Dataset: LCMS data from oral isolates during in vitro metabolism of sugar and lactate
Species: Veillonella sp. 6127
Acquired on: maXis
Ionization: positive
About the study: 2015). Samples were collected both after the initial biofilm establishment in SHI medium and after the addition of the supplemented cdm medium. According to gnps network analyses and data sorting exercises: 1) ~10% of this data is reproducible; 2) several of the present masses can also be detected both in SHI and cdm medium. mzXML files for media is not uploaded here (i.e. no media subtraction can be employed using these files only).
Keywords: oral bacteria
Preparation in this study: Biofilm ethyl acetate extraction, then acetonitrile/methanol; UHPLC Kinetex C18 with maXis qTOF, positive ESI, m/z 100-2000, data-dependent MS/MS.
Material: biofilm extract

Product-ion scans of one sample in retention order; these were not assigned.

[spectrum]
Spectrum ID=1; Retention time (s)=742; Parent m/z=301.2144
"mz","I"
"95.0868","5"
"97.1041","5"
"103.0766","5"
"109.1004","6"
"137.1352","5"
"140.1157","5"
"147.1152","6"
"175.1162","4"
"184.8634","4"
"201.1871","5"
"203.1736","4"
"230.1732","4"
"239.2394","5"
"240.2407","13"
"241.2420","4"
"257.2479","8"
"258.1430","5"
"258.2504","59"
"259.1352","4"
"259.2503","4"
"269.0115","4"
"275.2558","5"
"276.2584","5"
"276.2969","5"
"283.2037","5"
"299.1543","12"
"299.2390","4"
"301.2105","100"

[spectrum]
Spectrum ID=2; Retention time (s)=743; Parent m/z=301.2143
"mz","I"
"95.0829","6"
"103.0766","5"
"110.1058","6"
"111.0780","5"
"124.1223","10"
"151.0785","5"
"152.1519","5"
"154.0603","6"
"154.0900","5"
"158.1181","6"
"167.1448","5"
"178.0861","6"
"189.1771","6"
"198.2199","7"
"199.1709","5"
"221.2219","5"
"222.2324","11"
"239.2358","5"
"240.2384","9"
"257.2469","20"
"258.1972","5"
"258.2508","34"
"259.2580","9"
"261.2892","5"
"265.2578","5"
"276.2574","5"
"289.2642","5"
"301.2099","100"

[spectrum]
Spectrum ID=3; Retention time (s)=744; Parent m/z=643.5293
"mz","I"
"107.0874","34"
"112.0787","17"
"113.0986","15"
"113.9808","16"
"139.1139","16"
"155.0129","15"
"210.1080","15"
"233.2361","15"
"237.2251","15"
"243.1935","17"
"271.2280","27"
"296.2994","17"
"297.2434","48"
"298.2416","28"
"301.2106","100"
"330.2399","20"
"343.2183","17"
"359.2215","49"
"364.2228","15"
"365.1279","15"
"394.2279","15"
"421.2549","15"
"447.3125","17"
"474.3140","17"
"505.4574","29"
"506.4596","24"
"641.4073","25"
"641.9278","18"

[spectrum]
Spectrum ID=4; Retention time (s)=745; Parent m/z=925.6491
"mz","I"
"135.0017","4"
"177.0969","5"
"232.0125","5"
"250.1763","3"
"262.9259","4"
"301.2193","4"
"341.0134","3"
"389.1391","4"
"455.9063","4"
"459.2439","3"
"508.4096","5"
"528.1079","3"
"536.3031","4"
"537.4058","3"
"538.3052","3"
"538.3914","3"
"538.4598","3"
"555.2063","3"
"617.4263","3"
"637.3647","3"
"645.0195","3"
"857.6572","3"
"858.6133","3"
"883.6295","3"
"922.0094","10"
"922.2957","4"
"923.5197","3"
"925.6416","100"

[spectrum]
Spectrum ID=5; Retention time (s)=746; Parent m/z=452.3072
"mz","I"
"184.8851","4"
"185.0800","3"
"208.9356","4"
"222.1791","4"
"226.9507","4"
"247.9495","3"
"250.1763","3"
"251.1846","3"
"281.8021","3"
"298.9122","2"
"301.2289","4"
"313.2000","3"
"387.7781","3"
"389.2020","4"
"391.2227","3"
"392.2310","4"
"409.1929","4"
"419.9189","4"
"434.3139","3"
"438.0921","4"
"442.3178","4"
"449.3479","3"
"449.8205","3"
"450.2783","4"
"450.3356","3"
"450.3947","2"
"452.3030","100"

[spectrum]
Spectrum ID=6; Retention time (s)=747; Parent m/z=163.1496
"mz","I"
"92.0567","14"
"105.0581","23"
"120.0790","57"
"121.0882","19"
"122.0923","16"
"134.0941","36"
"135.1053","100"
"135.8935","18"
"135.9677","12"
"141.9639","23"
"145.0788","39"
"146.0855","16"
"148.1162","17"
"149.1199","59"
"152.9778","25"
"161.1060","89"

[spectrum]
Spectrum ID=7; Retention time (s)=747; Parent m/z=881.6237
"mz","I"
"135.0087","5"
"196.8606","6"
"206.1431","4"
"221.1776","5"
"265.9682","4"
"270.9802","4"
"296.8994","5"
"338.9512","5"
"362.9314","4"
"396.8879","5"
"445.8743","6"
"461.8536","4"
"465.9386","4"
"493.3320","4"
"494.5145","4"
"494.5742","6"
"495.3380","4"
"495.5772","4"
"499.3413","5"
"652.4509","4"
"660.6302","4"
"678.8622","6"
"703.7582","4"
"716.4222","4"
"841.0004","4"
"864.1451","5"
"878.5083","5"
"881.6153","100"

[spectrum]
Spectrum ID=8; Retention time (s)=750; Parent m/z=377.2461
"mz","I"
"107.0873","7"
"167.0420","9"
"173.0103","10"
"182.9957","10"
"185.0041","21"
"186.0261","14"
"207.1386","8"
"208.0361","7"
"228.0494","13"
"259.0774","13"
"264.0728","11"
"269.1065","8"
"273.2091","8"
"276.0848","10"
"285.9196","8"
"296.1111","11"
"297.2286","12"
"310.1432","8"
"321.1997","10"
"336.1686","8"
"339.1792","22"
"340.1833","8"
"354.1924","9"
"355.1931","11"
"357.1951","7"
"360.0065","13"
"375.2962","11"
"377.2417","100"

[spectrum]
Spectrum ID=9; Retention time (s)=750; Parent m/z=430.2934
"mz","I"
"120.0819","11"
"121.0981","9"
"149.0623","11"
"150.1260","8"
"226.9515","9"
"275.0458","13"
"276.1678","8"
"307.1748","11"
"321.2068","6"
"360.8340","8"
"362.9351","7"
"371.2561","8"
"375.2037","10"
"384.3175","8"
"386.9790","9"
"389.1921","9"
"426.0995","8"
"426.2064","6"
"428.2096","9"
"428.2466","9"
"430.2909","100"

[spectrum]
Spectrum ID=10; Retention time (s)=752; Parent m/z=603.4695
"mz","I"
"146.9799","8"
"150.1257","9"
"185.1746","8"
"215.1720","7"
"237.1484","6"
"250.1778","12"
"281.1979","6"
"282.2732","6"
"283.2677","8"
"321.1638","7"
"321.2093","38"
"322.2137","13"
"323.2071","7"
"327.2210","11"
"329.0857","8"
"329.2423","6"
"330.9816","6"
"339.2191","100"
"340.2204","20"
"357.2318","33"
"358.2340","6"
"376.3129","7"
"540.4127","7"
"600.5218","7"
"601.3745","9"
"601.4730","10"
"601.5247","8"
"603.4651","33"

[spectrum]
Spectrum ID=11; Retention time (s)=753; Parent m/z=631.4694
"mz","I"
"111.1200","11"
"150.1235","8"
"165.1593","9"
"182.1969","11"
"196.0961","9"
"218.1012","9"
"226.9417","11"
"255.2126","9"
"262.1756","10"
"265.2448","16"
"267.1345","9"
"294.2100","8"
"305.2299","11"
"313.1329","9"
"323.2454","17"
"327.2276","89"
"328.2289","25"
"347.1710","9"
"361.2524","10"
"373.1902","11"
"491.4090","9"
"558.4184","8"
"564.1801","10"
"623.5398","9"
"628.3279","10"
"628.4398","9"
"629.4169","28"
"631.4620","100"

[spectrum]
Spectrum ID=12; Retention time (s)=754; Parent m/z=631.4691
"mz","I"
"172.1136","17"
"204.0737","13"
"229.1115","15"
"260.9403","13"
"266.1750","13"
"269.2171","13"
"284.1455","12"
"287.1626","13"
"290.2635","12"
"323.2374","17"
"325.2211","15"
"327.2275","82"
"328.2322","26"
"329.2496","13"
"339.2259","15"
"341.2522","22"
"349.2209","11"
"351.2354","14"
"369.2641","11"
"373.2747","13"
"413.2207","13"
"421.1717","12"
"488.4521","11"
"603.3530","12"
"628.3928","13"
"629.3760","22"
"629.4342","14"
"631.4630","100"

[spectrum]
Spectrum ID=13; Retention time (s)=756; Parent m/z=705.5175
"mz","I"
"135.0063","3"
"172.1162","2"
"173.0810","2"
"184.0714","2"
"186.0777","3"
"193.1197","2"
"232.0459","2"
"253.1630","3"
"270.1584","3"
"279.9144","3"
"289.2169","3"
"293.1324","3"
"299.1910","3"
"327.2238","4"
"332.2895","3"
"343.1889","3"
"366.2694","3"
"375.2114","3"
"381.2921","3"
"395.2701","3"
"396.2062","3"
"399.1897","3"
"475.3982","3"
"559.1995","2"
"564.5349","3"
"598.8456","2"
"644.0344","3"
"705.5110","100"

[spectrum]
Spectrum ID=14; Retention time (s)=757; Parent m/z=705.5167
"mz","I"
"184.0698","5"
"233.1720","3"
"237.1057","3"
"250.2425","3"
"261.1188","3"
"271.1670","3"
"300.1074","3"
"321.1414","3"
"321.2105","3"
"325.2141","2"
"327.2286","5"
"333.3031","3"
"341.2120","2"
"341.3003","2"
"368.8816","2"
"373.2019","2"
"391.3252","3"
"395.2179","4"
"397.2545","3"
"398.1224","2"
"551.8448","3"
"575.2150","2"
"632.3606","3"
"687.6016","3"
"701.6269","3"
"702.4885","3"
"702.8768","3"
"705.5106","100"

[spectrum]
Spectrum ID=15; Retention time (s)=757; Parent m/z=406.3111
"mz","I"
"109.0965","9"
"135.0018","6"
"137.0117","9"
"143.0045","6"
"143.0854","4"
"161.0622","8"
"164.1048","7"
"178.1181","6"
"184.0715","6"
"189.0239","7"
"191.0652","5"
"233.0353","6"
"250.1638","8"
"266.1728","6"
"270.9779","6"
"296.1489","7"
"321.2149","7"
"332.2902","7"
"339.2180","11"
"340.2202","5"
"357.2629","10"
"364.2711","7"
"365.1414","6"
"366.1917","6"
"369.1683","6"
"401.6520","6"
"403.3129","4"
"406.3072","100"

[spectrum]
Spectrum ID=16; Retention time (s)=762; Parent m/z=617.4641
"mz","I"
"190.9716","9"
"213.1277","8"
"232.1885","8"
"234.2125","8"
"239.0834","7"
"247.9308","7"
"270.9868","7"
"284.2329","7"
"292.9212","14"
"311.1992","10"
"316.2222","9"
"322.2100","8"
"331.9606","12"
"351.9743","9"
"383.1208","8"
"393.9646","11"
"415.9671","24"
"431.9738","8"
"445.2820","9"
"455.9861","13"
"457.9911","12"
"475.9924","9"
"477.9913","12"
"479.4162","9"
"540.0017","14"
"558.0148","17"
"614.4461","8"
"617.4597","100"

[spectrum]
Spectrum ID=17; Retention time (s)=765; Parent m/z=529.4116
"mz","I"
"121.1025","5"
"150.1260","4"
"151.1323","3"
"188.1029","4"
"199.1288","4"
"200.9556","2"
"206.0630","3"
"217.1031","2"
"226.9477","4"
"270.9801","5"
"271.2389","3"
"323.8946","3"
"327.2305","3"
"342.9971","2"
"358.2979","2"
"364.9245","3"
"374.8992","4"
"381.3036","3"
"394.8762","3"
"448.0789","3"
"461.1053","3"
"463.3473","2"
"491.2977","2"
"495.3378","4"
"495.3910","3"
"526.5770","3"
"527.4254","2"
"529.4057","100"

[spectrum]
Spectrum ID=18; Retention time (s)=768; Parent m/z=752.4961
"mz","I"
"107.9685","4"
"128.9548","3"
"151.1299","5"
"184.0768","8"
"188.0866","3"
"200.9500","4"
"221.1331","5"
"226.9499","10"
"248.9219","4"
"270.9769","4"
"280.1208","3"
"286.9638","3"
"366.9423","3"
"373.0942","4"
"395.9091","6"
"432.9380","3"
"472.8805","4"
"489.8917","3"
"496.8942","5"
"547.7429","4"
"561.8476","3"
"633.8477","4"
"670.8383","3"
"739.0507","5"
"739.8408","5"
"749.5225","3"
"750.4962","8"
"752.4924","100"

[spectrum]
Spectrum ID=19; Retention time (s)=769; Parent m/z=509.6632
"mz","I"
"133.0870","80"
"163.1424","57"
"173.0784","100"
"263.1520","57"
"265.1639","56"
"284.1590","52"
"287.9643","57"
"312.9676","59"
"316.0027","84"
"316.7957","56"
"320.8574","89"
"353.3165","72"
"374.9282","78"
"381.2964","53"
"381.3259","52"
"382.3420","85"
"441.3347","52"
"444.8537","52"
"445.9205","58"
"446.9002","57"
"447.8263","52"
"452.9367","68"
"466.8583","62"
"472.2532","65"
"493.5015","57"
"501.1039","57"
"507.4096","71"

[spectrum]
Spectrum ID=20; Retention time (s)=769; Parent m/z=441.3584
"mz","I"
"135.0040","5"
"161.1253","4"
"174.1352","4"
"176.0682","6"
"176.1580","5"
"185.0096","7"
"217.2029","4"
"226.9538","5"
"287.2369","4"
"290.1653","5"
"293.1181","3"
"310.8341","4"
"356.2780","3"
"372.9059","3"
"374.9305","5"
"375.9288","4"
"393.8448","4"
"397.3082","4"
"399.1510","3"
"436.8351","3"
"437.9172","4"
"438.5164","5"
"439.3510","7"
"439.5112","6"
"441.3536","100"

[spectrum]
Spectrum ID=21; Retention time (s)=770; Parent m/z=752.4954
"mz","I"
"93.0696","6"
"107.9666","3"
"135.0086","4"
"150.1236","4"
"174.9584","3"
"184.0695","6"
"226.9567","3"
"285.9296","3"
"297.0398","3"
"302.2174","3"
"358.2979","3"
"363.2422","3"
"413.2571","3"
"424.6751","5"
"439.0673","4"
"616.9362","4"
"684.8016","3"
"685.8853","4"
"704.3260","3"
"717.3276","3"
"737.5038","4"
"749.9542","3"
"749.9977","4"
"750.4518","5"
"750.4971","4"
"750.8586","3"
"750.9146","3"
"752.4861","100"

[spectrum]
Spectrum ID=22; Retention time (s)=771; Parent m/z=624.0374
"mz","I"
"226.9546","2"
"250.9142","1"
"265.9478","1"
"269.9369","1"
"290.9305","2"
"292.9228","1"
"309.9518","1"
"331.9578","3"
"333.9553","1"
"370.9521","1"
"374.9467","1"
"393.9756","4"
"394.9749","1"
"411.9770","1"
"413.9774","3"
"414.9587","1"
"415.9684","4"
"416.9665","2"
"455.9854","3"
"456.9848","2"
"457.9807","2"
"475.9926","5"
"477.9903","8"
"540.0060","12"
"541.0023","1"
"558.0128","4"
"622.0284","100"
"624.0402","2"

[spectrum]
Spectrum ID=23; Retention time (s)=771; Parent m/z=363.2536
"mz","I"
"123.1170","4"
"133.0916","5"
"139.0010","4"
"149.0224","4"
"158.9654","14"
"173.0758","6"
"184.0768","4"
"197.1008","4"
"201.8679","2"
"226.9530","5"
"232.0710","5"
"251.1221","17"
"269.1551","4"
"271.7465","3"
"343.2921","6"
"346.2039","4"
"350.1774","3"
"352.2623","5"
"359.9423","2"
"361.2650","5"
"361.3180","4"
"363.2508","100"

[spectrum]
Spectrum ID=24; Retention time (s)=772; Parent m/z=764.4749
"mz","I"
"150.1245","10"
"184.0700","10"
"218.9191","10"
"226.9476","8"
"227.1246","8"
"304.9743","8"
"340.2935","9"
"373.8980","8"
"409.3140","9"
"425.8982","7"
"441.2427","10"
"478.8498","9"
"538.7902","8"
"604.5229","8"
"623.5581","10"
"624.5823","8"
"637.9628","9"
"694.8952","7"
"709.4449","8"
"730.4786","100"
"730.7690","16"
"730.9718","50"
"731.2963","7"
"731.4783","42"
"731.9967","11"
"742.4412","9"
"760.9326","8"
"764.4768","9"

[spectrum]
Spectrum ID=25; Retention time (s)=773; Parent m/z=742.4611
"mz","I"
"184.0726","14"
"200.9513","9"
"226.9508","9"
"237.1026","10"
"270.9824","10"
"336.9257","12"
"539.1970","11"
"555.4739","9"
"558.4819","16"
"599.5018","13"
"605.9037","9"
"638.7827","12"
"642.3992","9"
"673.4285","10"
"689.7375","10"
"708.4603","100"
"708.5760","10"
"708.9630","59"
"709.4646","47"
"709.9495","20"
"710.0075","10"
"710.4630","10"
"710.9659","17"
"719.9422","10"
"738.4503","9"
"739.0129","10"
"740.0250","11"
"740.4744","14"

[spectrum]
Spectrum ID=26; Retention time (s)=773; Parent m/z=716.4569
"mz","I"
"128.9548","11"
"161.1304","11"
"184.0746","27"
"185.0719","11"
"200.9541","11"
"220.9320","10"
"226.9508","9"
"238.9233","13"
"285.2202","9"
"301.9167","9"
"340.1651","9"
"347.1823","9"
"436.1408","9"
"445.1602","11"
"446.8330","9"
"448.8250","9"
"573.4788","11"
"574.8618","10"
"582.8772","12"
"610.1830","9"
"652.3964","9"
"686.3548","14"
"686.4515","100"
"686.5425","13"
"686.9451","35"
"701.6479","10"
"713.4635","10"
"716.4517","24"

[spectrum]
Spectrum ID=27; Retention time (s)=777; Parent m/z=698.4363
"mz","I"
"135.0039","6"
"246.2359","6"
"301.1404","10"
"301.2180","8"
"320.2531","7"
"321.1548","7"
"374.2119","7"
"380.8591","6"
"424.3293","8"
"489.0144","7"
"494.8719","7"
"559.4814","7"
"561.4960","7"
"566.8736","7"
"642.5253","7"
"642.9470","7"
"661.8842","7"
"664.4489","100"
"664.5608","12"
"664.7545","8"
"664.9471","55"
"665.4482","22"
"665.5758","7"
"665.9550","15"
"666.4611","8"
"694.6440","7"
"695.4223","7"
"695.6462","7"

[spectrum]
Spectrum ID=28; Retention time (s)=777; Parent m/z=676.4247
"mz","I"
"163.0560","3"
"197.2129","3"
"200.9531","4"
"226.9543","3"
"270.9790","5"
"287.1437","4"
"326.2878","6"
"327.2502","3"
"371.2607","3"
"373.1155","3"
"419.1755","3"
"430.2780","3"
"473.8319","3"
"535.4930","6"
"540.8997","4"
"546.4434","4"
"554.2356","3"
"620.4064","4"
"642.4314","100"
"642.5890","4"
"642.9345","52"
"643.1056","3"
"643.4354","32"
"643.9340","9"
"650.4089","4"
"672.4356","4"
"673.5047","3"
"674.1727","4"

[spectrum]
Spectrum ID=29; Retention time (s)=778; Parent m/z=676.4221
"mz","I"
"200.9578","7"
"215.1143","3"
"223.2133","3"
"226.9558","6"
"270.9773","5"
"272.1689","3"
"326.2798","4"
"355.2675","3"
"359.2285","4"
"454.3151","3"
"472.9149","4"
"474.9569","5"
"523.8834","3"
"535.4813","4"
"545.0237","4"
"609.3853","3"
"610.3436","3"
"620.4346","5"
"620.9158","5"
"642.4412","88"
"642.7788","3"
"642.9421","100"
"643.4405","32"
"643.9431","12"
"644.3278","3"
"644.4456","3"
"653.9221","4"
"673.5176","5"

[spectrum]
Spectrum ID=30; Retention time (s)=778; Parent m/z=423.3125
"mz","I"
"135.0011","72"
"174.9949","38"
"181.0598","81"
"185.0990","68"
"189.0131","65"
"207.0732","74"
"216.9249","65"
"217.0480","91"
"218.9227","81"
"226.9540","83"
"227.1944","64"
"228.2756","87"
"250.8106","42"
"257.2145","55"
"301.6905","81"
"339.1884","70"
"344.8750","67"
"380.8916","52"
"381.2917","41"
"382.2873","90"
"383.2802","39"
"394.8169","49"
"405.3658","68"
"417.7727","49"
"420.3434","39"
"421.3654","100"
